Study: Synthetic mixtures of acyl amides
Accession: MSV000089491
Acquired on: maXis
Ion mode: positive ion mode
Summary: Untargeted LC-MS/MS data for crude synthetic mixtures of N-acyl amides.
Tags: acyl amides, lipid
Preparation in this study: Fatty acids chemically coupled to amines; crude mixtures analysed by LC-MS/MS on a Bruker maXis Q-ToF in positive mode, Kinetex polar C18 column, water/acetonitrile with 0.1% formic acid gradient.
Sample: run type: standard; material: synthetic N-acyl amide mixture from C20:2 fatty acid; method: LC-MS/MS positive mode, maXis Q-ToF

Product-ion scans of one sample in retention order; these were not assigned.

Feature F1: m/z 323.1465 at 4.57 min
91.0531:539 120.0811:682 121.0661:482 135.0828:547 139.1121:447 144.0798:999 208.0452:360 264.1877:352 297.0492:395 323.1494:478

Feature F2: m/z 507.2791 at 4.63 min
107.0844:47 144.0812:999 145.0850:115 220.0392:57 234.0555:105 235.0547:411 236.0565:60 247.0524:57 257.2018:558 258.2042:74 276.0291:43 293.0594:82 330.1512:126 337.1025:43 347.1790:227 348.1913:88 349.1731:45 354.1752:47 507.2770:92

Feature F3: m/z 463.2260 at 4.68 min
190.0327:134 204.0498:41 232.0430:999 233.0461:135 234.0403:57 249.0697:369 250.0730:64

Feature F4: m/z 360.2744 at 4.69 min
144.0763:70 158.1192:245 166.1586:95 170.0603:50 194.1524:176 208.1691:113 210.1878:81 233.0426:45 264.2342:84 280.2626:90 282.2429:999 283.2469:232 298.2757:128 299.2772:41 300.2534:806 301.2565:207 306.2442:60 307.2416:51 324.2554:327 325.2534:114 342.2661:175 360.2754:637

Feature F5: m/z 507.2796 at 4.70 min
144.0808:999 145.0846:128 220.0438:58 233.0392:49 234.0591:91 235.0543:384 236.0594:65 246.0567:41 249.0699:68 257.2019:575 258.2062:151 330.1529:83 347.1794:258 348.1834:109 507.2805:130

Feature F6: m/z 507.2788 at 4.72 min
114.1258:45 144.0806:999 145.0839:136 232.0449:40 234.0601:74 235.0539:309 236.0571:70 246.0595:45 249.0689:42 257.2022:589 258.2039:87 330.1550:43 347.1780:242 507.2795:124

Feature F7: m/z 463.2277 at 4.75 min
207.0593:335 234.0592:94 235.0539:999 236.0555:145 237.0485:43 247.0540:44 249.0693:378 250.0707:53 445.2191:57 446.2217:45 463.2295:52

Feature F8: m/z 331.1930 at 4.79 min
132.0793:62 144.0815:999 145.0828:104 252.2278:61 270.2437:301 271.2491:48 287.1194:46

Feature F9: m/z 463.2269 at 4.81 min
220.0411:131 232.0436:87 233.0389:305 235.0537:189 247.0569:78 358.1837:93 370.1859:110 382.1862:86 398.1818:153 399.1783:89 399.2147:109 400.1966:145 401.2016:109 410.1789:162 416.1898:149 427.2068:721 428.1979:277 429.1982:109 445.2178:999 446.2148:271 447.2101:130 463.2268:689

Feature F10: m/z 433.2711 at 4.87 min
95.0603:72 112.0894:75 143.0726:76 144.0801:999 145.0836:163 302.2006:114 433.2681:60

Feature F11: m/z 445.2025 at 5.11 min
144.0821:418 145.0854:55 245.1098:107 254.2124:73 255.1201:64 257.1080:140 258.1143:149 294.2469:69 302.1310:162 445.2035:999

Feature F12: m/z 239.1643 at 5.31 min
97.0765:73 105.0719:129 123.0812:173 145.1003:100 167.1532:219 168.1514:54 181.1702:999 182.1715:73 197.1630:107 223.1829:105 237.2331:331

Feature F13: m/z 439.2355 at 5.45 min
123.0440:79 144.0803:214 181.0831:44 193.0808:45 200.1681:48 223.0996:60 223.1330:64 239.0954:220 241.1418:97 242.2130:52 257.1084:593 258.1078:104 275.1169:999 276.1201:117 299.1324:99 437.2359:68 439.2388:42

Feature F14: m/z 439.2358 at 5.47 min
121.0685:68 139.0769:58 144.0822:188 181.0816:48 197.0784:47 209.0589:41 221.0779:42 223.1277:97 235.1812:47 237.1096:42 237.1472:53 239.0944:145 241.1466:47 242.1460:48 245.1061:58 257.1054:396 275.1185:999 276.1205:88 299.1310:69 309.1334:43 437.2159:41 437.2524:76

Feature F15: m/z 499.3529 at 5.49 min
123.0421:49 144.0809:999 145.0847:97 298.2382:41 356.2832:102 368.2820:341 369.2844:98 499.3467:129

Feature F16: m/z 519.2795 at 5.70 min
97.0644:52 128.1406:50 137.0548:57 144.0803:362 145.0846:57 169.0885:57 233.0374:167 247.0528:631 248.0582:52 249.0697:999 250.0723:88 251.1238:52 255.1849:69 263.0907:50 271.2197:220 272.2176:54 293.1374:72 319.2270:270 320.2279:104 460.3496:61 517.2816:134

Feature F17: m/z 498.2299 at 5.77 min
123.0418:56 144.0810:999 145.0827:107 212.0817:271 267.1213:41 355.1569:258 356.1581:68 368.2803:47 498.2270:283

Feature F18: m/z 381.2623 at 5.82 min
105.0689:32 121.1045:25 144.0800:256 145.0834:50 218.1917:163 236.2035:29 289.1667:26 304.2629:30 322.2712:90 363.2442:30 381.2618:999

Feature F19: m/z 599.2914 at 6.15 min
144.0803:244 210.1024:171 325.1439:44 339.1612:189 340.1618:79 456.2192:999 457.2215:376 458.2206:46 482.2339:101 599.2921:915

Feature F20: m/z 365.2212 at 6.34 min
121.0627:64 123.0790:71 144.0813:341 220.2021:109 235.0988:101 307.1989:54 363.2122:56 365.2217:999

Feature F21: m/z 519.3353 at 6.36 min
144.0808:999 145.0846:114 161.1077:46 305.2458:52 341.2245:76 519.3339:121

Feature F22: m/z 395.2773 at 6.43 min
123.0414:56 123.0818:48 144.0815:999 145.0835:97 173.1356:40 191.1430:68 205.0801:42 292.2278:102 305.2470:55 395.2759:249

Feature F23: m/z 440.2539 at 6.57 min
322.2776:74 386.2674:200 387.2676:50 404.2778:999 405.2815:197 440.2535:177

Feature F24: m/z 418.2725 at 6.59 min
287.2380:44 304.2647:186 305.2482:122 320.2596:78 322.2752:999 323.2769:223 358.2509:133 360.2455:56

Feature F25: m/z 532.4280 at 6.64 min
144.0808:737 145.0848:86 302.2483:59 389.3536:999 390.3570:317 532.4263:87

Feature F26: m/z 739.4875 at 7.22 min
305.2466:46 361.2324:51 363.2515:999 364.2560:235 381.2523:67 399.2314:163 400.2354:50 401.2239:84

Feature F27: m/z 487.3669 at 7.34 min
121.1010:45 144.0816:122 145.0888:41 303.2795:282 304.2666:181 373.3581:503 374.3594:159 391.3687:999 392.3719:318 433.3788:63 469.3574:64

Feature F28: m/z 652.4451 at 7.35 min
95.0604:119 112.0863:210 276.2115:77 294.2182:999 295.2216:192 398.3185:117 416.3286:116 452.3013:168 453.3098:41 652.4455:142

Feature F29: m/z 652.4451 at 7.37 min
95.0593:108 112.0869:225 123.0413:56 144.0801:47 181.0806:61 276.2060:51 291.1610:59 294.2187:999 295.1472:48 295.2199:97 309.1301:70 311.1419:101 311.1785:50 362.3427:49 398.3195:294 399.3240:70 416.3265:255 452.3041:316 453.3091:113 454.2991:97 591.5125:67 652.4413:161

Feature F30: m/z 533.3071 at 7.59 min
122.0274:138 143.0731:91 144.0810:999 145.0838:45 151.9840:152 153.9820:40 161.1068:51 241.0315:159 326.2088:50 349.2531:42 362.3392:91 379.3652:54 412.2886:64 531.3838:65 533.3099:40

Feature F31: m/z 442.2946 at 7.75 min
123.0431:87 137.0575:60 144.0816:147 150.0516:83 181.0838:75 197.0762:58 209.0788:56 211.1458:57 267.1189:53 302.1729:87 311.3004:54 345.2389:394 346.2529:55 363.2175:69 404.2755:102 442.2939:999

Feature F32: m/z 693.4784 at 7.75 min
334.2502:349 335.2535:75 351.2267:64 369.2384:999 370.2418:178 371.1614:42 398.3166:102 416.3247:62 452.3075:68 693.4768:886

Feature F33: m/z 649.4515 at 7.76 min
81.0715:14 109.1027:15 169.0897:15 179.0675:16 197.0729:17 253.1065:16 267.1198:19 269.1343:15 292.1359:14 323.0694:15 323.1418:27 323.1771:17 325.1286:30 325.1627:36 327.1017:14 327.1401:22 347.2570:23 348.3219:18 365.1672:14 379.3389:17 611.5039:21 649.4493:999

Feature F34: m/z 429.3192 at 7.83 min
93.0707:14 121.0656:81 144.0824:19 429.3198:999

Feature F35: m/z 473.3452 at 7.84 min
95.0856:28 97.0602:21 121.0655:208 123.0797:21 135.0815:26 138.0923:72 144.0826:43 181.0819:36 197.0852:24 283.1143:34 332.3285:26 374.2683:32 442.3341:27 473.3449:999

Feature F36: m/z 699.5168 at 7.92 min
345.2410:999 346.2445:196 377.2665:874 378.2703:201 395.1887:59

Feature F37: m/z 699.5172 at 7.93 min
345.2407:252 346.2444:55 377.2669:999 378.2704:243

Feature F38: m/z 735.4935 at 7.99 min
263.1642:82 345.2402:999 346.2458:167 377.2671:739 378.2690:345 379.2727:70 395.2651:40 411.2071:56 413.1936:59 413.2447:215 414.2496:74 415.2413:103

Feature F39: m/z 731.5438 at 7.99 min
273.0797:42 345.2400:236 377.2673:999 378.2696:184 411.2034:47 413.2444:98

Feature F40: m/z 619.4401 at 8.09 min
107.0871:6 125.9904:7 144.0815:40 181.0826:6 289.9464:8 311.1419:9 331.9567:18 343.2417:10 351.9612:9 373.9635:7 393.9725:17 395.9608:9 413.9790:8 415.9771:13 455.9857:16 457.9866:9 475.9954:27 477.9904:38 540.0059:76 541.0066:7 558.0153:32 619.4395:999

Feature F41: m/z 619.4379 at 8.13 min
123.0462:6 193.0793:8 197.0803:11 245.9378:6 255.1231:6 287.9498:9 295.1126:17 311.1447:16 331.9550:12 351.9579:14 393.9701:16 413.9765:13 415.9723:7 455.9862:23 475.9976:19 477.9892:28 540.0067:87 541.0069:6 558.0168:45 617.3560:7 617.4016:7 619.4394:999

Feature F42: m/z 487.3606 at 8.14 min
144.0797:11 209.0787:8 305.1577:11 487.3610:999

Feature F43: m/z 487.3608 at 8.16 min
144.0795:11 267.1214:5 305.1611:8 487.3610:999

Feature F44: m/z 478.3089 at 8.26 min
93.0698:40 121.0649:999 122.0684:62 138.0907:195 305.2477:51 330.2418:55 442.2932:112 442.3303:69

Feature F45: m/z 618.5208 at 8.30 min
121.0649:67 126.0506:91 137.0571:76 144.0779:70 181.0837:76 197.1296:139 362.3414:278 363.3486:73 393.9739:91 413.9788:99 417.3858:423 418.3904:135 455.9833:87 475.9976:79 477.9893:193 504.4158:999 505.4211:239 506.4235:74 540.0031:541 558.0142:205 600.5136:94 618.5168:113

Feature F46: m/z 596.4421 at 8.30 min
144.0809:999 145.0843:129 187.0865:150 305.2504:77 309.2909:54 365.2606:100 447.3353:69 453.3703:71 465.3476:74 491.3304:54 509.3379:113 510.3391:88 596.4432:294

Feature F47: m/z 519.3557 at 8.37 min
93.0682:28 116.0698:44 137.0576:29 138.0900:30 144.0793:52 159.0938:36 165.0521:40 177.1014:41 237.1018:31 251.1184:30 323.1460:34 361.2737:35 365.2188:98 366.2236:34 419.2715:39 429.3681:31 441.3458:31 461.3589:29 463.2293:36 489.3479:34 517.3718:455 519.3564:999

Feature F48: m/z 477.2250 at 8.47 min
111.1175:56 171.0058:52 279.0631:999 280.0673:198 389.1704:41 477.2248:611

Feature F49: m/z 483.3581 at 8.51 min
123.0417:41 130.0653:126 144.0818:87 146.0599:358 158.0600:999 159.0626:97 175.0866:138 320.2947:52

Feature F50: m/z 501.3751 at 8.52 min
144.0803:445 145.0845:56 159.0937:18 161.1078:22 254.1906:41 430.3105:39 447.3389:110 448.3435:23 501.3759:999

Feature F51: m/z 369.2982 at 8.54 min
111.0807:47 123.0435:41 144.0812:999 145.0824:59 181.0815:62 209.0797:44 237.1054:49 369.2982:997

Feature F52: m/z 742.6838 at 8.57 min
346.3109:181 347.3151:60 348.3256:146 349.3329:41 724.6713:999 725.6756:546 726.6801:142 742.6886:79

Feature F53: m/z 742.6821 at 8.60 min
209.0802:57 346.3110:152 348.3263:184 365.1896:44 724.6710:999 725.6770:511 726.6767:124 740.5944:66 742.6862:96

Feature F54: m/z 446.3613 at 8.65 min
97.0666:15 112.0876:19 121.0641:16 123.0817:17 137.0943:15 144.0800:23 292.2250:119 293.2305:24 318.2341:20 332.2672:15 346.2731:20 375.2000:18 389.3042:30 416.3511:38 443.3330:156 444.3356:123 446.3613:999

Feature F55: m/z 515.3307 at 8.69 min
149.0054:55 166.0330:46 208.0433:999 209.0460:124 210.0407:44 225.0699:818 226.0726:110 227.0663:41

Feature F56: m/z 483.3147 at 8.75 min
81.0693:116 123.0408:93 144.0809:999 156.0834:105 161.0994:68 193.0866:104 194.0975:190 195.1036:82 206.0944:69 219.1757:124 226.1600:208 252.1771:73 264.1727:231 306.2420:205 332.2439:77 402.3106:177 414.3333:82 430.3105:397 431.3154:81 446.3579:486 447.3436:300 448.3392:112

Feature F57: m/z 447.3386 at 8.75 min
88.1115:347 95.0863:178 122.0578:133 144.0800:999 156.0780:169 165.0889:133 180.0811:198 204.0755:135 240.2290:204 270.2421:480 277.1808:169 292.2268:761 402.3139:216 416.3506:243 430.3135:319 444.3352:727 445.3262:495

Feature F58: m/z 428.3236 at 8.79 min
88.1130:153 95.0503:98 95.0863:137 103.0528:101 121.0650:999 122.0699:116 123.0793:117 138.0528:249 138.0902:229 144.0785:104 163.1462:102 197.0781:115

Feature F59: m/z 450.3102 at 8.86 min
123.0435:79 132.0764:65 144.0815:774 145.0844:65 151.1164:66 237.1000:57 414.3382:999 415.3372:143

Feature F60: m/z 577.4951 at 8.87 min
123.0823:47 198.1475:42 251.2121:145 252.2007:94 255.1226:40 269.2233:166 270.2075:757 271.2089:101 287.2332:206 305.2495:45 323.1490:50 362.3428:633 363.2525:45 363.3464:153 379.3715:174 515.4120:55 545.3802:85 575.2936:45 575.4131:999 577.4981:105
